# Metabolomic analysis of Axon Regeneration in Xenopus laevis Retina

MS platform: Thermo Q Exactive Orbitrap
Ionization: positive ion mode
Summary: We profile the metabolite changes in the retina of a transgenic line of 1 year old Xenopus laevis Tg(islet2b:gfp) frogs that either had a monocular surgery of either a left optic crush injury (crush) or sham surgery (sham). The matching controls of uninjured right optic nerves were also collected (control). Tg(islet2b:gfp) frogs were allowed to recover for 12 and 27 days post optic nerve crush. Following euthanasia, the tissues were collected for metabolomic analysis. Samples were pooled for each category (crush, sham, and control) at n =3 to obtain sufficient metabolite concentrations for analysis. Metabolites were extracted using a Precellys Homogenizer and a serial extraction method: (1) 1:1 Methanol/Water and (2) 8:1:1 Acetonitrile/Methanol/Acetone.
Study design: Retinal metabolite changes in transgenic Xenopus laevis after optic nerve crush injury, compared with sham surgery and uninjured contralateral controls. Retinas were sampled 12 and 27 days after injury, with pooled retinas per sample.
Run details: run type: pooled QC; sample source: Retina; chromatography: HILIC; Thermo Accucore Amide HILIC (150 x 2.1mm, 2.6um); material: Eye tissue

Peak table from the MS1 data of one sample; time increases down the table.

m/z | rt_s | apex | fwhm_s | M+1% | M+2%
391.1933 | 895 | 3.6e5 | 5 | 23 | -
95.0611 | 895 | 3.5e5 | 3 | - | -
100.1127 | 895 | 3.4e5 | 3 | - | -
360.3627 | 895 | 3.0e5 | 3 | 26 | -
114.1282 | 895 | 2.3e5 | 3 | - | -
81.0455 | 895 | 1.9e5 | 3 | - | -
350.1669 | 895 | 1.9e5 | 5 | 20 | -
278.0675 | 895 | 1.9e5 | 3 | 35 | -
641.3668 | 895 | 1.6e5 | 3 | 39 | -
371.2407 | 895 | 1.3e5 | 3 | 24 | -
625.3923 | 895 | 1.3e5 | 5 | 34 | -
256.1755 | 895 | 1.2e5 | 5 | - | -
90.0920 | 895 | 1.1e5 | 3 | - | -
322.1355 | 895 | 9.6e4 | 4 | - | -
104.1042 | 895 | 9.6e4 | 6 | - | -
318.2926 | 895 | 9.1e4 | 3 | - | -
590.4261 | 895 | 9.0e4 | 5 | - | -
106.0656 | 895 | 8.5e4 | 4 | - | -
144.1385 | 895 | 8.5e4 | 3 | - | -
408.2451 | 895 | 8.5e4 | 5 | 39 | -
476.3065 | 895 | 8.3e4 | 5 | - | -
634.4522 | 895 | 8.1e4 | 5 | - | -
212.1493 | 895 | 8.0e4 | 5 | - | -
713.4454 | 895 | 7.6e4 | 4 | 30 | -
89.1161 | 895 | 7.6e4 | 6 | - | -
233.0789 | 895 | 7.5e4 | 3 | - | -
378.1982 | 895 | 7.2e4 | 5 | - | -
302.2845 | 895 | 7.2e4 | 3 | - | -
277.1143 | 896 | 1.5e6 | 3 | 19 | -
331.2093 | 896 | 1.4e6 | 3 | 16 | -
332.3314 | 896 | 1.3e6 | 3 | 24 | 2
146.1178 | 896 | 1.3e6 | 3 | 7 | -
144.9823 | 896 | 1.2e6 | 4 | 4 | 42
298.3107 | 896 | 1.2e6 | 3 | 21 | -
125.1077 | 896 | 1.1e6 | 3 | 7 | -
132.1022 | 896 | 1.1e6 | 3 | - | -
304.3001 | 896 | 8.8e5 | 3 | 19 | -
279.0846 | 896 | 8.6e5 | 3 | 17 | 11
282.3158 | 896 | 8.4e5 | 3 | 19 | -
313.1987 | 896 | 8.3e5 | 3 | 15 | -
217.1049 | 896 | 7.8e5 | 3 | 8 | -
256.3001 | 896 | 7.2e5 | 3 | 18 | -
87.1005 | 896 | 6.8e5 | 3 | - | -
305.1573 | 896 | 6.0e5 | 3 | 13 | -
300.3264 | 896 | 6.0e5 | 3 | 20 | -
139.1232 | 896 | 5.6e5 | 3 | 9 | -
127.1233 | 896 | 5.4e5 | 3 | 5 | -
301.0756 | 896 | 5.2e5 | 3 | 17 | -
215.1257 | 896 | 5.0e5 | 3 | 10 | -
261.1311 | 896 | 5.0e5 | 3 | 8 | -
130.1593 | 896 | 4.7e5 | 5 | 7 | -
251.1856 | 896 | 4.3e5 | 3 | 13 | -
371.0926 | 896 | 4.2e5 | 3 | 27 | 9
196.2061 | 896 | 4.2e5 | 5 | 14 | -
337.1466 | 896 | 4.1e5 | 3 | 20 | -
349.1835 | 896 | 4.0e5 | 4 | 14 | -
296.2432 | 896 | 3.8e5 | 5 | - | -
141.1388 | 896 | 3.4e5 | 3 | 9 | -
387.0874 | 896 | 3.1e5 | 3 | 31 | 11
271.1518 | 896 | 3.0e5 | 3 | 14 | -
167.1545 | 896 | 2.9e5 | 3 | - | -
103.0954 | 896 | 2.8e5 | 3 | - | -
296.2951 | 896 | 2.7e5 | 3 | 17 | -
203.1757 | 896 | 2.6e5 | 3 | - | -
79.9905 | 896 | 2.6e5 | 3 | - | -
393.2094 | 896 | 2.6e5 | 5 | 15 | -
118.1231 | 896 | 2.5e5 | 3 | - | -
557.1796 | 896 | 2.4e5 | 5 | 38 | -
336.2744 | 896 | 2.3e5 | 5 | 17 | -
155.1447 | 896 | 2.3e5 | 3 | - | -
153.1388 | 896 | 2.3e5 | 4 | - | -
116.1075 | 896 | 2.3e5 | 3 | - | -
344.2279 | 896 | 2.3e5 | 5 | - | -
495.0909 | 896 | 2.3e5 | 4 | 31 | 14
493.3140 | 896 | 2.3e5 | 3 | 28 | -
365.1576 | 896 | 2.0e5 | 3 | 16 | -
346.3108 | 896 | 2.0e5 | 3 | 27 | -
289.1414 | 896 | 2.0e5 | 3 | - | -
119.1183 | 896 | 2.0e5 | 3 | - | -
537.3401 | 896 | 1.9e5 | 4 | 34 | -
123.0795 | 896 | 1.8e5 | 3 | - | -
155.1545 | 896 | 1.8e5 | 3 | - | -
597.3406 | 896 | 1.8e5 | 3 | 37 | -
581.3663 | 896 | 1.8e5 | 4 | 32 | -
240.1806 | 896 | 1.7e5 | 5 | - | -
255.1569 | 896 | 1.7e5 | 3 | - | -
553.3142 | 896 | 1.6e5 | 3 | 27 | -
101.1080 | 896 | 1.6e5 | 3 | - | -
479.0961 | 896 | 1.5e5 | 3 | 36 | -
405.0536 | 896 | 1.5e5 | 3 | 24 | 39
193.1338 | 896 | 1.5e5 | 3 | - | -
259.1518 | 896 | 1.5e5 | 3 | - | -
409.1837 | 896 | 1.4e5 | 3 | 23 | -
90.9773 | 896 | 1.4e5 | 5 | - | -
141.1024 | 896 | 1.4e5 | 3 | - | -
380.2138 | 896 | 1.4e5 | 5 | 31 | -
312.2899 | 896 | 1.4e5 | 3 | - | -
245.1363 | 896 | 1.4e5 | 3 | - | -
437.2357 | 896 | 1.4e5 | 5 | 20 | -
375.1620 | 896 | 1.4e5 | 5 | - | -
